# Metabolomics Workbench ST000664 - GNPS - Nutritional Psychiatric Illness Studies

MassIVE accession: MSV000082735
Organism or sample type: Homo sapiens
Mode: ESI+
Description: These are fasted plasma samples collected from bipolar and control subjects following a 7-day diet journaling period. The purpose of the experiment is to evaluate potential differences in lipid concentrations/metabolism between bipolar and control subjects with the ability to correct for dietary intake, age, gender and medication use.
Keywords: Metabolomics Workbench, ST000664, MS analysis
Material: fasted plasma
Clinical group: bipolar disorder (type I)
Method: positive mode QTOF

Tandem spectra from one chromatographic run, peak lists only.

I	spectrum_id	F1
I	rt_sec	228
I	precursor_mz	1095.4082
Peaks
(557.442, 999)
(557.943, 923)
(737.098, 390)
(378.289, 371)
(736.596, 204)
(378.789, 169)
(916.254, 136)
(1095.420, 40)
(915.744, 20)

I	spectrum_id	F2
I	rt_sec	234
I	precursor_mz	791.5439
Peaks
(791.546, 999)
(755.570, 208)
(323.225, 167)
(681.534, 145)
(415.272, 115)
(663.526, 97)
(397.263, 58)
(433.231, 53)
(341.239, 46)
(433.031, 45)
(597.453, 38)
(184.074, 30)
(239.000, 24)
(451.240, 19)
(489.316, 17)
(433.372, 15)
(773.515, 14)
(341.302, 11)
(185.079, 8)
(217.024, 8)
(401.200, 6)
(773.481, 6)
(663.497, 5)

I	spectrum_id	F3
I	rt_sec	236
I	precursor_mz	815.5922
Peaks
(815.588, 999)
(457.283, 735)
(755.568, 279)
(323.227, 206)
(397.263, 85)
(681.531, 74)
(663.520, 57)
(341.236, 48)
(415.274, 48)
(184.074, 42)
(475.296, 17)
(797.567, 17)
(621.033, 17)
(797.531, 16)

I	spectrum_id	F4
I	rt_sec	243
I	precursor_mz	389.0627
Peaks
(195.036, 999)
(116.968, 261)
(371.055, 190)
(134.978, 42)
(389.067, 42)

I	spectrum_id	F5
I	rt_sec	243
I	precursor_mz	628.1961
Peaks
(371.102, 999)
(355.070, 783)
(628.192, 562)
(223.063, 255)
(445.116, 251)
(341.017, 177)
(281.050, 164)
(266.998, 133)
(429.086, 113)
(593.154, 94)
(611.298, 64)
(297.079, 63)
(207.031, 52)
(149.047, 38)
(504.220, 36)
(241.078, 31)
(517.266, 23)
(73.047, 22)
(474.220, 22)
(415.248, 20)

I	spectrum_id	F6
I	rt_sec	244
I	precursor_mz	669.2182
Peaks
(669.221, 999)
(59.062, 234)
(195.039, 34)
(548.965, 14)
(441.977, 13)
(371.056, 12)

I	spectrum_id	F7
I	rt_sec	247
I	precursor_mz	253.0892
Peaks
(195.036, 999)
(116.968, 577)
(59.063, 373)
(253.089, 121)
(134.978, 48)
(114.954, 26)
(152.991, 24)
(88.938, 22)

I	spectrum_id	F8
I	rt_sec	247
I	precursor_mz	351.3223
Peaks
(351.324, 999)
(232.983, 171)
(292.998, 144)
(155.101, 140)
(230.971, 85)
(333.317, 51)
(59.068, 43)

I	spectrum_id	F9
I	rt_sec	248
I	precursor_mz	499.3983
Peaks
(499.392, 999)
(323.226, 266)
(59.063, 256)
(373.976, 214)
(439.237, 139)
(439.260, 139)
(373.960, 129)
(242.244, 69)
(479.284, 49)

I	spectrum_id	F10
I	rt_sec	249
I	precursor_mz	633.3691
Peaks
(195.035, 999)
(633.374, 516)
(597.427, 130)
(439.357, 94)
(573.260, 66)
(616.200, 64)
(116.971, 64)
(591.467, 62)
(517.331, 58)
(616.163, 48)
(616.349, 48)
(184.076, 35)
(162.130, 33)

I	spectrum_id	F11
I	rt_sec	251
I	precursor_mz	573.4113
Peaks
(573.408, 999)
(59.064, 148)
(161.131, 122)
(195.036, 75)
(119.085, 71)
(159.114, 24)
(133.101, 24)
(323.228, 21)
(263.127, 19)
(419.138, 16)
(111.045, 8)

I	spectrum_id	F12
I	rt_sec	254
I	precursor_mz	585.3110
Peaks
(195.036, 999)
(116.969, 102)
(389.238, 45)
(567.356, 28)
(423.314, 27)
(134.982, 23)
(479.268, 22)
(196.033, 21)
(525.248, 20)

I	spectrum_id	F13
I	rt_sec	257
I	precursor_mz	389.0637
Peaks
(195.036, 999)
(116.968, 316)
(371.053, 176)
(134.976, 41)
(389.065, 29)

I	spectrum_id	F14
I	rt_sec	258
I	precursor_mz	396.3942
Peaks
(149.023, 999)
(59.063, 974)
(396.396, 774)
(379.211, 564)
(261.147, 197)
(113.133, 163)
(249.076, 160)
(101.059, 132)
(379.262, 99)
(336.329, 90)
(57.074, 62)
(379.313, 57)
(232.980, 57)
(55.056, 54)
(361.222, 45)
(71.086, 44)
(336.065, 43)

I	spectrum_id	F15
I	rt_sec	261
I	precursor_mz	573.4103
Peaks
(573.408, 999)
(59.062, 186)
(195.035, 93)
(513.305, 78)
(513.323, 44)
(161.133, 39)
(217.016, 21)
(529.270, 19)
(513.269, 19)
(511.253, 19)
(119.084, 18)
(237.079, 13)
(323.220, 10)
(295.218, 10)
(571.576, 7)
(538.424, 6)
(514.302, 6)

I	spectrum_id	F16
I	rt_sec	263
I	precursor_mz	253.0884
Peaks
(195.036, 999)
(116.968, 663)
(59.063, 397)
(253.089, 111)
(134.979, 60)
(88.938, 27)
(152.989, 26)
(114.953, 24)

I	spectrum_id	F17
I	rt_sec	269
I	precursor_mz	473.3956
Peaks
(473.394, 999)
(59.063, 903)
(195.035, 525)
(279.088, 234)
(237.078, 98)
(116.966, 84)
(413.096, 57)
(455.395, 52)
(414.270, 47)
(413.344, 47)
(471.889, 40)
(237.089, 29)
(152.989, 23)
(217.121, 21)

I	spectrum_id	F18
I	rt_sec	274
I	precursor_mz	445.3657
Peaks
(427.362, 999)
(167.070, 606)
(231.136, 389)
(360.322, 364)
(177.093, 331)
(203.107, 253)
(165.095, 219)
(107.967, 196)
(428.357, 176)
(428.387, 176)
(59.063, 172)
(119.091, 140)
(427.021, 132)
(217.114, 126)
(370.298, 123)
(189.095, 117)
(307.300, 112)
(151.147, 105)
(203.138, 91)
(427.331, 88)
(427.388, 88)
(179.069, 86)
(171.117, 84)
(360.303, 81)
(149.102, 78)
(135.120, 74)
(240.111, 66)
(221.111, 63)
(215.145, 63)
(164.104, 55)
(151.072, 52)
(163.157, 27)
(139.069, 25)
(116.970, 23)
(111.123, 22)

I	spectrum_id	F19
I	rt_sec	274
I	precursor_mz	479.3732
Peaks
(479.368, 999)
(419.349, 459)
(282.047, 372)
(420.326, 262)
(208.036, 240)
(356.069, 193)
(298.088, 177)
(444.356, 162)
(195.040, 149)
(314.989, 121)
(372.098, 107)
(59.061, 75)
(372.082, 74)
(142.119, 61)
(378.308, 50)
(346.948, 48)
(81.073, 46)
(461.360, 46)
(123.081, 28)
(73.048, 24)
(332.994, 23)
(223.169, 19)
(221.082, 19)

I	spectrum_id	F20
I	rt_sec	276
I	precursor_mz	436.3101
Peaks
(436.308, 999)
(376.290, 559)
(374.275, 89)
(394.294, 88)
(418.333, 43)
(394.313, 40)
(267.162, 30)
(98.975, 27)
(154.057, 26)
(362.275, 24)
(153.053, 24)
(125.059, 20)
(310.211, 18)
(352.268, 18)
(390.259, 17)
(366.264, 17)
(419.312, 15)
(348.259, 14)
(254.153, 14)
(338.252, 14)
(320.231, 13)
(165.086, 13)
(268.164, 12)
(372.243, 12)
(352.257, 12)
(208.138, 12)
(240.135, 12)
(149.026, 11)

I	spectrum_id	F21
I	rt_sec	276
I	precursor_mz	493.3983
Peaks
(493.400, 999)
(59.062, 667)
(223.051, 465)
(159.082, 228)
(364.176, 197)
(308.109, 158)
(476.305, 141)
(217.017, 114)
(205.041, 111)
(239.001, 100)
(420.238, 79)
(420.333, 79)
(279.113, 65)
(437.125, 54)
(420.265, 53)
(147.024, 47)
(131.088, 44)

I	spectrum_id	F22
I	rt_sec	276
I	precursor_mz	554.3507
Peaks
(217.017, 999)
(554.351, 251)
(436.305, 49)
(371.100, 41)
(376.289, 36)
(360.317, 34)
(281.052, 22)
(360.334, 20)

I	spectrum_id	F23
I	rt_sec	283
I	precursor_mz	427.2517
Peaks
(427.250, 999)
(179.002, 180)
(164.985, 106)
(247.060, 71)
(194.993, 39)
(263.060, 38)
(180.983, 36)
(261.081, 29)
(205.021, 19)
(162.971, 18)
(329.148, 17)
(345.182, 10)
(406.313, 10)
(277.070, 9)
(59.064, 6)
(232.990, 6)
(213.007, 5)

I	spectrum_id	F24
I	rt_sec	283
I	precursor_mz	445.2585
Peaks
(427.250, 999)
(445.264, 307)
(179.001, 178)
(194.999, 110)
(428.353, 100)
(59.063, 74)
(164.983, 62)
(261.082, 59)
(59.082, 37)
(247.061, 29)

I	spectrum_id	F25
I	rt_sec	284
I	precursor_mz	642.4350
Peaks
(625.410, 999)
(119.085, 182)
(505.334, 157)
(385.291, 90)
(625.455, 61)
(509.189, 55)
(390.078, 48)
(625.368, 31)
(566.077, 29)
(505.359, 27)
(385.303, 24)
(371.071, 23)

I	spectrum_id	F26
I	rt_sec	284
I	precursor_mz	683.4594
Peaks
(683.462, 999)
(623.296, 190)
(59.063, 119)
(622.308, 10)

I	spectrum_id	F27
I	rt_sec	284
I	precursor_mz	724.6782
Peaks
(338.345, 999)
(724.672, 283)
(303.303, 222)
(625.405, 188)
(321.319, 162)
(369.344, 115)
(184.078, 102)
(338.320, 41)
(119.082, 33)

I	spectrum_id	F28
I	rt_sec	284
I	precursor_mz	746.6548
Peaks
(409.327, 999)
(360.323, 431)
(125.108, 27)

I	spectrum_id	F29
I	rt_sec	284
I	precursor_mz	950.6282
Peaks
(950.633, 999)
(821.479, 189)
(259.170, 142)
(803.467, 101)
(765.408, 90)
(747.414, 76)
(709.346, 71)
(709.369, 51)
(915.605, 51)
(691.342, 44)
(543.296, 43)
(859.530, 43)
(599.350, 42)
(765.434, 38)
(621.305, 38)
(655.421, 32)
(877.538, 31)
(415.172, 28)
(527.290, 27)
(841.501, 27)
(638.333, 25)
(897.586, 25)
(639.424, 18)
(621.330, 18)
(915.564, 17)
(509.178, 16)
(471.250, 16)
(709.400, 15)
(877.573, 14)
(841.535, 13)
(203.103, 12)
(267.126, 12)
(947.662, 11)
(897.554, 11)
(583.365, 10)
(673.356, 9)

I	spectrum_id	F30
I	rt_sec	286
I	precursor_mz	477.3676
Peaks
(477.370, 999)
(59.063, 720)
(195.037, 28)
(335.171, 28)
(417.170, 26)

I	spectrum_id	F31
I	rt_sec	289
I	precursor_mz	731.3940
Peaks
(731.390, 999)
(111.093, 766)
(184.074, 61)
(713.472, 48)
(713.493, 30)
(646.287, 21)
(643.294, 19)

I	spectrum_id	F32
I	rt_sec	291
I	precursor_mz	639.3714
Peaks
(622.311, 999)
(566.250, 355)
(510.189, 342)
(509.185, 176)
(454.128, 109)
(336.181, 78)
(565.247, 74)
(453.123, 69)
(335.178, 64)
(279.115, 61)
(223.052, 58)
(621.311, 50)
(280.119, 49)
(272.210, 47)
(271.207, 37)
(224.056, 32)
(620.312, 21)

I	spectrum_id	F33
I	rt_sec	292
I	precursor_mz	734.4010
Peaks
(621.308, 999)
(734.411, 268)
(565.251, 176)
(184.072, 114)
(717.463, 79)
(621.337, 60)
(717.521, 53)
(114.097, 47)
(114.129, 32)
(433.135, 21)

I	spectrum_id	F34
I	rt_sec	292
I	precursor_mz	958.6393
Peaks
(621.309, 999)
(958.643, 341)
(565.252, 107)
(509.192, 84)
(338.345, 66)
(335.178, 22)

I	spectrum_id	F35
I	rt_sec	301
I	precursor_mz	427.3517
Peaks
(165.091, 999)
(410.336, 713)
(205.125, 146)
(191.105, 137)
(219.139, 83)
(345.278, 81)
(322.246, 80)
(163.115, 78)
(371.295, 72)
(69.072, 67)
(177.091, 63)
(151.075, 61)
(166.094, 55)
(392.326, 52)
(189.090, 52)
(412.344, 50)
(399.326, 49)
(203.102, 48)
(163.072, 47)
(203.142, 46)
(201.129, 43)
(159.119, 42)
(173.100, 40)
(231.136, 40)
(175.114, 38)
(149.103, 37)
(232.986, 37)
(399.364, 37)
(324.324, 33)
(97.102, 33)
(71.087, 32)
(137.097, 32)
(179.112, 31)
(164.074, 31)
(301.221, 30)
(152.086, 30)

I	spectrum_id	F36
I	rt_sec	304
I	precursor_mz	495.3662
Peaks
(495.363, 999)
(419.352, 983)
(153.055, 226)
(125.061, 105)
(169.048, 54)
(390.967, 35)
(301.063, 35)
(375.324, 30)
(165.089, 30)
(435.335, 28)
(413.260, 26)
(301.161, 26)
(393.212, 26)
(195.105, 21)

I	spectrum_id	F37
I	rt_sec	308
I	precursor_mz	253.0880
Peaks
(195.037, 999)
(116.968, 663)
(59.064, 406)
(253.091, 70)
(134.979, 51)
(152.991, 27)
(114.954, 26)
(88.939, 25)

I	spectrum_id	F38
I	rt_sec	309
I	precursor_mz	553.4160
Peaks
(553.415, 999)
(59.064, 673)
(223.055, 122)
(536.333, 70)
(495.377, 67)
(493.046, 67)
(523.420, 52)
(535.483, 35)
(357.245, 28)

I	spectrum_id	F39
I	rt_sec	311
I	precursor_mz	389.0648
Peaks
(195.036, 999)
(116.968, 253)
(371.055, 206)
(389.064, 74)
(134.979, 39)
(152.990, 21)

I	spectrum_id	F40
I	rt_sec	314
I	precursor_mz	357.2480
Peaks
(357.249, 999)
(348.246, 364)
(162.947, 241)
(236.235, 112)
(284.268, 69)
(136.928, 47)
(118.920, 45)
(264.266, 38)
(222.021, 28)
(59.064, 26)
(251.138, 25)
(327.709, 24)
(86.100, 18)
(180.958, 17)
(266.184, 17)
(55.058, 13)
(297.038, 13)
(93.069, 13)
(254.155, 12)
(240.029, 12)
(339.242, 10)
(79.062, 9)
(284.256, 9)
(100.115, 9)
(236.892, 8)
